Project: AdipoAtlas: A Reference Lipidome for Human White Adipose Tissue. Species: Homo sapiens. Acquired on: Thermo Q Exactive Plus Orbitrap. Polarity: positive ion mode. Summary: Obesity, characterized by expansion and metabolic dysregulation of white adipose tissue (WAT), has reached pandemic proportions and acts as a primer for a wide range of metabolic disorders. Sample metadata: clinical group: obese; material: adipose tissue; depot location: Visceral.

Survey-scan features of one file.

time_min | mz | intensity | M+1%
13.79 | 214.084 | 2.0e6 | -
13.80 | 141.000 | 7.1e6 | -
13.80 | 226.952 | 3.0e6 | -
13.81 | 103.956 | 3.0e6 | -
13.82 | 144.982 | 1.1e7 | -
13.84 | 100.076 | 4.2e6 | -
13.86 | 214.095 | 2.1e6 | -
13.87 | 103.956 | 2.7e6 | -
13.88 | 214.084 | 2.0e6 | -
13.90 | 226.952 | 3.0e6 | -
13.92 | 103.956 | 2.8e6 | -
13.94 | 141.000 | 7.1e6 | -
13.95 | 118.087 | 2.6e6 | -
13.95 | 215.089 | 2.1e6 | 6
13.96 | 158.027 | 2.4e7 | -
13.96 | 214.085 | 2.2e6 | -
13.98 | 103.956 | 2.5e6 | -
14.00 | 236.072 | 2.6e6 | -
14.03 | 103.132 | 1.2e7 | -
14.03 | 141.001 | 7.8e6 | -
14.04 | 103.956 | 3.1e6 | 2
14.04 | 215.089 | 2.2e6 | -
14.09 | 118.087 | 2.5e6 | -
14.11 | 144.982 | 1.0e7 | -
14.11 | 214.084 | 2.3e6 | -
14.12 | 158.027 | 2.3e7 | -
14.12 | 141.000 | 7.3e6 | -
14.15 | 144.982 | 1.1e7 | -
14.16 | 118.087 | 2.4e6 | -
14.17 | 158.027 | 2.3e7 | -
14.17 | 226.952 | 3.1e6 | -
14.20 | 103.132 | 1.1e7 | -
14.22 | 144.982 | 1.1e7 | -
14.22 | 141.000 | 7.1e6 | -
14.23 | 103.956 | 2.9e6 | -
14.23 | 118.087 | 2.3e6 | -
14.23 | 158.027 | 2.4e7 | -
14.23 | 214.084 | 2.2e6 | -
14.24 | 226.952 | 2.8e6 | -
14.25 | 103.132 | 1.1e7 | -
14.25 | 118.087 | 2.4e6 | -
14.27 | 100.076 | 4.2e6 | -
14.30 | 100.076 | 3.9e6 | -
14.31 | 144.982 | 1.1e7 | -
14.31 | 146.980 | 5.4e6 | -
14.32 | 118.087 | 2.5e6 | -
14.34 | 103.132 | 1.1e7 | -
14.35 | 214.084 | 2.1e6 | -
14.40 | 158.027 | 2.4e7 | 7
14.40 | 215.089 | 2.3e6 | 7
14.42 | 226.951 | 3.0e6 | -
14.43 | 100.076 | 3.8e6 | -
14.43 | 125.986 | 2.0e6 | -
14.45 | 214.084 | 2.1e6 | -
14.48 | 100.076 | 3.9e6 | -
14.48 | 103.956 | 2.7e6 | -
14.49 | 214.085 | 1.9e6 | -
14.49 | 149.023 | 2.7e6 | -
14.50 | 144.982 | 1.1e7 | -
14.51 | 118.087 | 2.3e6 | -
14.52 | 158.027 | 2.5e7 | 7
14.52 | 141.000 | 7.5e6 | -
14.54 | 103.956 | 3.0e6 | -
14.54 | 226.951 | 3.0e6 | 5
14.55 | 199.189 | 2.1e6 | 10
14.57 | 158.027 | 2.4e7 | -
14.60 | 118.087 | 2.4e6 | -
14.62 | 146.981 | 4.0e6 | -
14.63 | 141.000 | 7.2e6 | -
14.64 | 214.084 | 2.2e6 | -
14.65 | 144.982 | 1.1e7 | -
14.65 | 118.087 | 2.3e6 | -
14.68 | 214.085 | 1.9e6 | -
14.69 | 100.076 | 3.9e6 | -
14.69 | 159.011 | 1.9e6 | -
14.72 | 141.000 | 7.5e6 | -
14.72 | 103.956 | 3.0e6 | -
14.72 | 214.084 | 2.3e6 | -
14.73 | 819.647 | 1.9e6 | -
14.74 | 103.132 | 1.1e7 | -
14.74 | 141.000 | 7.3e6 | -
14.74 | 226.951 | 3.4e6 | -
14.75 | 835.621 | 2.2e6 | -
14.76 | 158.027 | 2.4e7 | -
14.76 | 118.087 | 2.4e6 | -
14.80 | 103.132 | 1.2e7 | -
14.80 | 100.076 | 4.1e6 | -
14.81 | 214.084 | 2.5e6 | -
14.82 | 141.000 | 7.7e6 | -
14.82 | 103.956 | 3.0e6 | -
14.84 | 144.982 | 1.1e7 | -
14.86 | 226.951 | 2.8e6 | -
14.87 | 100.076 | 3.7e6 | -
14.91 | 118.087 | 2.6e6 | -
14.92 | 158.027 | 2.4e7 | 7
14.93 | 103.956 | 2.8e6 | -
14.95 | 144.982 | 1.1e7 | -
14.96 | 733.574 | 2.6e6 | 49
14.97 | 100.076 | 4.4e6 | -
14.98 | 717.600 | 3.3e6 | 47
14.98 | 118.087 | 2.3e6 | -
14.99 | 158.027 | 2.4e7 | -
14.99 | 712.645 | 3.9e6 | 48
15.00 | 141.000 | 7.6e6 | -
15.00 | 226.951 | 2.7e6 | -
15.00 | 214.084 | 2.2e6 | -
15.02 | 103.956 | 2.7e6 | -
15.04 | 100.076 | 3.9e6 | -
15.05 | 103.956 | 2.9e6 | -
15.06 | 738.660 | 8.8e6 | -
15.06 | 743.616 | 7.3e6 | -
15.07 | 759.590 | 5.4e6 | -
15.09 | 141.000 | 7.2e6 | -
15.09 | 118.087 | 2.3e6 | -
15.11 | 158.027 | 2.5e7 | 7
15.12 | 744.619 | 3.7e6 | 26
15.12 | 760.593 | 2.9e6 | -
15.14 | 100.076 | 4.1e6 | -
15.15 | 118.087 | 2.3e6 | -
15.15 | 214.084 | 2.0e6 | -
15.16 | 739.664 | 4.5e6 | -
15.16 | 149.023 | 2.6e6 | -
15.20 | 214.085 | 2.0e6 | -
15.23 | 118.087 | 2.4e6 | -
15.24 | 226.951 | 2.8e6 | -
15.26 | 158.027 | 2.3e7 | -
15.26 | 226.951 | 2.9e6 | -
15.27 | 100.076 | 4.1e6 | -
15.28 | 214.084 | 2.3e6 | -
15.29 | 141.000 | 7.3e6 | -
15.32 | 149.023 | 2.8e6 | -
15.38 | 144.982 | 1.1e7 | -
15.38 | 146.980 | 5.1e6 | -
15.38 | 103.956 | 2.8e6 | -
15.39 | 141.000 | 7.5e6 | -
15.39 | 214.084 | 2.1e6 | -
15.40 | 100.076 | 4.0e6 | -
15.42 | 118.087 | 2.3e6 | -
15.45 | 100.076 | 3.9e6 | -
15.46 | 141.000 | 7.4e6 | -
15.48 | 100.076 | 4.1e6 | -
15.50 | 764.676 | 1.0e7 | 54
15.50 | 149.023 | 2.9e6 | -
15.51 | 769.631 | 8.8e6 | 55
15.51 | 785.605 | 6.9e6 | 51
15.51 | 144.982 | 1.1e7 | -
15.58 | 158.027 | 2.4e7 | -
15.59 | 144.982 | 1.1e7 | -
15.59 | 146.980 | 5.4e6 | -
15.59 | 103.956 | 2.8e6 | -
15.59 | 118.087 | 2.5e6 | -
15.61 | 199.189 | 2.2e6 | -
15.63 | 214.085 | 1.9e6 | -
15.64 | 158.027 | 2.3e7 | -
15.64 | 141.000 | 7.2e6 | -
15.64 | 146.980 | 4.7e6 | -
15.64 | 226.952 | 2.9e6 | -
15.64 | 103.132 | 1.1e7 | -
15.67 | 103.956 | 2.6e6 | -
15.68 | 141.001 | 7.2e6 | -
15.70 | 226.952 | 2.7e6 | -
15.70 | 118.087 | 2.5e6 | -
15.71 | 144.982 | 1.1e7 | -
15.72 | 159.011 | 1.9e6 | -
15.73 | 811.621 | 6.6e6 | 53
15.73 | 103.956 | 2.7e6 | -
15.74 | 790.692 | 1.0e7 | 55
15.74 | 795.647 | 8.4e6 | 57
15.75 | 214.084 | 2.1e6 | -
15.76 | 149.023 | 2.8e6 | -
15.78 | 144.982 | 1.1e7 | -
15.79 | 100.076 | 3.8e6 | -
15.80 | 141.000 | 7.4e6 | -
15.80 | 226.952 | 2.7e6 | -
15.80 | 214.095 | 2.0e6 | -
15.81 | 146.980 | 5.1e6 | -
15.83 | 214.085 | 2.2e6 | -
15.83 | 100.076 | 3.9e6 | -
15.85 | 144.982 | 1.1e7 | -
15.88 | 141.000 | 7.8e6 | -
15.88 | 103.956 | 2.9e6 | -
15.89 | 214.084 | 2.2e6 | -
15.91 | 144.982 | 1.1e7 | -
15.91 | 100.076 | 4.1e6 | -
15.91 | 226.952 | 2.8e6 | 5
15.93 | 141.000 | 6.9e6 | -
15.96 | 895.736 | 1.9e6 | -
15.96 | 103.132 | 1.1e7 | -
15.98 | 226.951 | 2.8e6 | -
15.98 | 103.956 | 2.7e6 | -
16.00 | 149.023 | 2.6e6 | -
16.02 | 158.027 | 2.4e7 | -
16.02 | 216.085 | 1.3e7 | -
16.02 | 141.000 | 7.3e6 | -
16.03 | 103.956 | 2.8e6 | -
16.06 | 100.076 | 4.1e6 | -
16.07 | 118.087 | 2.3e6 | -
16.08 | 158.027 | 2.4e7 | -
16.08 | 214.084 | 2.0e6 | -
16.11 | 144.982 | 1.0e7 | -
16.13 | 837.637 | 7.4e6 | 56
16.13 | 226.952 | 2.8e6 | -
16.14 | 821.663 | 9.5e6 | 57
16.17 | 226.952 | 3.0e6 | -
16.19 | 158.027 | 2.4e7 | 6
16.19 | 141.000 | 7.4e6 | -
16.20 | 118.087 | 2.4e6 | -
16.23 | 146.980 | 5.0e6 | -
16.24 | 144.982 | 1.1e7 | -
16.24 | 100.076 | 4.2e6 | -
16.26 | 159.011 | 1.9e6 | -
16.28 | 141.000 | 7.6e6 | -
16.29 | 103.956 | 2.5e6 | -
16.29 | 214.085 | 2.1e6 | -
16.32 | 226.952 | 2.7e6 | -
16.32 | 215.089 | 2.3e6 | -
16.33 | 158.027 | 2.5e7 | -
16.34 | 816.707 | 1.2e7 | 55
16.34 | 144.982 | 1.1e7 | -
16.36 | 141.000 | 7.2e6 | -
16.36 | 226.951 | 2.9e6 | -
16.36 | 149.023 | 2.8e6 | -
16.36 | 214.095 | 2.2e6 | -
16.40 | 144.982 | 1.1e7 | -
16.40 | 100.076 | 4.1e6 | -
16.40 | 214.084 | 2.1e6 | -
16.40 | 103.956 | 2.7e6 | -
16.41 | 144.982 | 1.1e7 | -
16.41 | 159.011 | 1.9e6 | -
16.42 | 118.087 | 2.3e6 | -
16.44 | 226.951 | 2.9e6 | -
16.45 | 149.023 | 2.8e6 | -
16.47 | 158.027 | 2.4e7 | -
16.47 | 141.000 | 7.4e6 | -
16.48 | 103.956 | 2.7e6 | -
16.49 | 214.084 | 2.2e6 | -
16.51 | 158.027 | 2.3e7 | -
16.53 | 212.074 | 2.2e6 | -
16.55 | 141.000 | 6.9e6 | -
16.56 | 100.076 | 4.0e6 | -
16.60 | 144.982 | 1.1e7 | -
16.60 | 100.076 | 3.7e6 | -
16.61 | 158.027 | 2.4e7 | 6
16.61 | 141.000 | 7.2e6 | -
16.61 | 103.956 | 3.0e6 | -
16.63 | 118.087 | 2.4e6 | -
16.63 | 214.095 | 2.1e6 | 10
16.67 | 158.027 | 2.5e7 | 7
16.67 | 141.000 | 7.9e6 | -
16.67 | 100.076 | 4.0e6 | -
16.70 | 118.087 | 2.2e6 | -
16.73 | 141.000 | 7.3e6 | -
16.74 | 158.027 | 2.4e7 | -
16.75 | 214.084 | 2.3e6 | -
16.75 | 125.986 | 1.9e6 | -
16.79 | 847.678 | 6.2e6 | 57
16.79 | 863.652 | 5.4e6 | 60
16.80 | 144.982 | 1.0e7 | -
16.80 | 842.723 | 7.3e6 | -
16.82 | 144.982 | 1.1e7 | -
16.82 | 146.980 | 5.1e6 | -
16.84 | 214.084 | 2.1e6 | -
16.85 | 843.726 | 4.3e6 | 32
16.88 | 672.596 | 3.8e6 | 46
16.90 | 141.000 | 7.0e6 | -
16.90 | 677.551 | 3.5e6 | 45
16.90 | 118.087 | 2.4e6 | -
16.91 | 226.951 | 2.9e6 | -
16.92 | 100.076 | 4.1e6 | -
16.92 | 144.982 | 1.1e7 | -
16.93 | 103.956 | 2.9e6 | -
16.93 | 118.087 | 2.2e6 | -
16.97 | 141.000 | 7.4e6 | -
16.97 | 100.076 | 4.1e6 | -
16.98 | 873.694 | 4.3e6 | 65
16.98 | 889.668 | 3.4e6 | -
16.98 | 118.087 | 2.2e6 | -
17.01 | 103.956 | 2.7e6 | -
17.02 | 100.076 | 3.9e6 | -
17.02 | 890.671 | 2.3e6 | -
17.03 | 761.605 | 5.3e6 | 49
17.03 | 214.084 | 2.3e6 | -
17.04 | 158.027 | 2.4e7 | -
17.04 | 141.000 | 7.5e6 | -
17.06 | 745.631 | 8.9e6 | 50
17.09 | 740.676 | 2.2e7 | 48
17.09 | 214.085 | 2.0e6 | -
17.10 | 118.087 | 2.2e6 | -
17.11 | 149.023 | 2.7e6 | -
17.11 | 199.189 | 2.0e6 | -
17.11 | 100.076 | 4.0e6 | -
17.12 | 226.951 | 2.5e6 | -
17.12 | 214.084 | 2.5e6 | -
17.13 | 144.982 | 9.9e6 | -
17.16 | 158.027 | 2.4e7 | -
17.16 | 216.085 | 1.4e7 | -
17.16 | 141.000 | 7.3e6 | -
17.17 | 103.956 | 2.8e6 | -
17.17 | 788.624 | 5.0e6 | 25
17.19 | 771.647 | 1.8e7 | 52
17.20 | 787.621 | 1.0e7 | -
17.21 | 141.000 | 6.9e6 | -
17.21 | 103.956 | 2.7e6 | -
17.21 | 214.095 | 2.1e6 | -
17.22 | 773.653 | 2.7e6 | 19
17.24 | 158.027 | 2.3e7 | -
17.24 | 100.076 | 3.8e6 | -
17.24 | 766.692 | 6.6e7 | 52
17.24 | 141.000 | 7.2e6 | -
17.24 | 118.087 | 2.1e6 | -
17.25 | 144.982 | 9.8e6 | -
17.25 | 146.980 | 4.3e6 | -
17.28 | 214.085 | 1.9e6 | -
17.29 | 159.011 | 2.0e6 | 11
17.30 | 103.956 | 2.5e6 | -
17.32 | 144.982 | 9.2e6 | -
17.32 | 146.980 | 4.0e6 | -
17.33 | 100.076 | 4.1e6 | -
17.33 | 118.087 | 2.1e6 | -
17.34 | 215.089 | 2.2e6 | -
17.35 | 158.027 | 2.2e7 | -
17.35 | 214.084 | 2.5e6 | -
17.36 | 103.956 | 2.7e6 | -
17.40 | 100.076 | 3.9e6 | -
17.42 | 158.027 | 2.2e7 | -
17.42 | 214.084 | 2.2e6 | -
17.43 | 103.956 | 2.4e6 | -
17.43 | 141.000 | 7.0e6 | -
17.43 | 895.757 | 5.4e6 | 34
17.43 | 899.709 | 2.9e6 | -
17.45 | 146.980 | 4.3e6 | -
17.45 | 215.089 | 2.2e6 | -
17.45 | 214.095 | 2.1e6 | -
17.45 | 118.087 | 2.0e6 | -
17.46 | 214.085 | 2.1e6 | -
17.46 | 900.713 | 1.9e6 | 30
17.47 | 144.982 | 9.1e6 | -
17.50 | 146.980 | 4.1e6 | -
17.50 | 100.076 | 3.6e6 | -
17.51 | 149.023 | 2.5e6 | -
17.53 | 158.027 | 2.4e7 | -
17.54 | 141.000 | 7.3e6 | -
17.55 | 215.089 | 2.4e6 | -
17.55 | 199.189 | 1.9e6 | 8
17.56 | 103.956 | 2.5e6 | -
17.61 | 214.084 | 2.4e6 | -
17.62 | 215.089 | 2.1e6 | -
17.62 | 158.027 | 2.3e7 | 8
17.62 | 813.636 | 9.8e6 | -
17.63 | 797.662 | 2.0e7 | 54
17.63 | 100.076 | 3.6e6 | -
17.66 | 814.640 | 5.5e6 | -
17.66 | 149.023 | 2.3e6 | -
17.67 | 792.707 | 9.9e7 | 54
17.68 | 144.982 | 9.2e6 | -
17.68 | 146.980 | 4.1e6 | -
17.69 | 100.076 | 4.0e6 | -
17.71 | 158.027 | 2.2e7 | -
17.74 | 214.084 | 2.3e6 | -
17.75 | 215.089 | 2.3e6 | -
17.76 | 868.738 | 9.2e6 | 59
17.76 | 125.986 | 1.9e6 | -
17.77 | 839.652 | 1.3e7 | 59
17.78 | 846.753 | 3.0e6 | 62
17.80 | 144.982 | 8.4e6 | -
17.81 | 823.678 | 2.7e7 | 58
17.81 | 149.023 | 2.3e6 | -
17.83 | 100.076 | 4.1e6 | -
17.85 | 144.982 | 7.8e6 | -
17.87 | 158.027 | 2.3e7 | -
17.87 | 141.000 | 7.1e6 | -
17.87 | 214.085 | 2.0e6 | -
17.88 | 894.754 | 9.2e6 | -
17.90 | 100.076 | 3.8e6 | -
17.90 | 103.956 | 2.3e6 | -
17.90 | 214.095 | 1.9e6 | -
17.91 | 144.982 | 8.9e6 | -
17.92 | 214.085 | 2.1e6 | -
17.94 | 158.027 | 2.4e7 | -
17.96 | 100.076 | 3.8e6 | -
17.98 | 144.982 | 8.5e6 | -
17.99 | 158.027 | 2.3e7 | -
17.99 | 216.085 | 1.4e7 | -
18.00 | 118.087 | 2.0e6 | -
18.00 | 214.084 | 2.5e6 | -
18.01 | 103.956 | 2.3e6 | -
18.02 | 141.000 | 7.3e6 | -
18.03 | 146.980 | 4.2e6 | -
18.03 | 214.095 | 1.9e6 | -
18.04 | 149.023 | 2.8e6 | -
18.04 | 215.089 | 2.1e6 | -
18.05 | 100.076 | 4.0e6 | -
18.08 | 100.076 | 4.2e6 | -
18.09 | 144.982 | 9.0e6 | -
18.13 | 100.076 | 4.1e6 | -
18.13 | 144.982 | 9.6e6 | -
18.15 | 103.956 | 2.2e6 | -
18.17 | 144.982 | 9.1e6 | -
18.18 | 158.027 | 2.4e7 | -
18.19 | 141.000 | 7.3e6 | -
